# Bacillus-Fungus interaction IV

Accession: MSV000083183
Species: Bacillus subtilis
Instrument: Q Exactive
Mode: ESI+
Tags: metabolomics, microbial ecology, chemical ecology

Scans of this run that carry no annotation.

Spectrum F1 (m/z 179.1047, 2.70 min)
mz,intensity
108.9326,5
128.9507,17
151.0874,5
155.9752,13
179.1044,100

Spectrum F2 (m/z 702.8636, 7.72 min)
mz,intensity
90.9767,34
91.9052,3
158.9642,47
226.9517,100
294.9387,6
362.9264,22
430.9138,5
